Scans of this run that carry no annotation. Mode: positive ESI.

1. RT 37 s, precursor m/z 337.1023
Large (33-100%)	337.0999
Medium (8-33%)	224.0470 237.9236 252.0221 268.8717 292.1263 330.1474 335.0711
Small (0-8%)	115.0413 129.9859 133.0592 168.0592 172.9842 180.0668 184.0100 185.0378 185.9286 191.1017 230.0274 232.0651 247.1026 251.0692 259.9615 279.0398 305.0784 307.9471 318.8414 322.9909

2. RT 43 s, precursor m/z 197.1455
Large (33-100%)	95.0449 95.0612 112.0853 178.1318 192.9870 197.1464
Medium (8-33%)	96.0589 108.0806 113.0915 120.0832 163.0982 173.0399 174.9700 179.1327 182.0409 182.1109 194.9904

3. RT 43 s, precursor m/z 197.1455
Large (33-100%)	95.0640 112.0876 197.1451
Medium (8-33%)	83.0642 84.9470 85.0670 97.9921 125.0021 127.0377 150.1040 151.0740 154.0543 154.0852 155.0755 158.0013 161.0090 171.1060 174.0373 174.0960 174.9716 175.0626 178.1328 179.0669 186.0671 192.9739

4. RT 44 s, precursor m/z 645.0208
Large (33-100%)	396.8734 463.8677 503.0847 520.0726 520.4678 524.9443 529.8507 556.5895 564.9341 645.0150
Medium (8-33%)	262.9178 289.9360 295.1909 328.1809 348.0254 361.9488 388.4684 389.2587 432.0564 458.3285 465.7971 533.4290 537.1087 539.5404 548.1999 560.3550 571.3990 641.9523

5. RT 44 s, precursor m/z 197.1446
Large (33-100%)	95.0630 112.0894 178.1325
Medium (8-33%)	84.0818 113.0874 121.0756 128.9822 136.1080 137.0197 138.9665 146.9933 154.0623 155.0456 157.9994 172.9348 173.9480 174.9846 178.0893 179.0682 179.1401 186.9922 188.0231 190.9662

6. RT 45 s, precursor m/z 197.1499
Large (33-100%)	95.0601 112.0876
Medium (8-33%)	96.0582 138.9638 139.0731 150.0994 151.9594 155.0017 157.9901 169.1337 174.9724 177.0564 178.1325 179.0155 179.0713 192.9848

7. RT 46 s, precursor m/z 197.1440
Large (33-100%)	95.0614 112.0854
Medium (8-33%)	122.0700 131.9492 134.0646 151.9868 178.1342 179.1292
Small (0-8%)	156.9577 179.0523 180.9523

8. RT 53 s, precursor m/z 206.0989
Large (33-100%)	146.0585 188.0692
Medium (8-33%)	118.0648 144.0812 189.0736
Small (0-8%)	115.0524 117.0584 130.0648 143.0691 145.0741 159.0918 166.9613 170.0579 181.0063 184.9866 200.9784

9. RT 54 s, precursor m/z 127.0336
Large (33-100%)	84.9621
Medium (8-33%)	85.0267 86.9553 99.0360 102.9707 113.0167 124.0359

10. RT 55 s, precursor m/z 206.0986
Large (33-100%)	188.0690
Medium (8-33%)	118.0655 144.0802 146.0598 159.0898 189.0714
Small (0-8%)	132.0798 143.0726 145.0819 170.0587 206.0981

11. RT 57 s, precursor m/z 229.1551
Large (33-100%)	86.0991 116.0709
Medium (8-33%)	117.0702 204.9668
Small (0-8%)	86.0791 99.0795 115.0483 142.9569 155.0837 156.0709 159.9614 163.9353 181.9536 186.0411 186.9466 200.0930 205.1340 207.0231 211.1320 223.0049 224.9481

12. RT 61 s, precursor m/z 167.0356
Large (33-100%)	84.9612 143.9935 167.0348
Medium (8-33%)	102.9695 103.9751 125.9831 143.0310 145.0184 151.0816 162.0085
Small (0-8%)	96.9952 105.0009 120.0782 120.9775 139.9841 148.0407 149.0134 155.9737 156.0362 158.9702 163.0266

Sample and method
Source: Homo sapiens
MS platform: impact
Preparation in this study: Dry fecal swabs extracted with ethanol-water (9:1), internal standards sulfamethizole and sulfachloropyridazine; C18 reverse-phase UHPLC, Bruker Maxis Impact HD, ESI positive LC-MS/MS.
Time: day 18
Method: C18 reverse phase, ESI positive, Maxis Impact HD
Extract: ethanol-water (9:1)
Material: feces
Clinical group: healthy
Project: Malawi Legume Study
Repository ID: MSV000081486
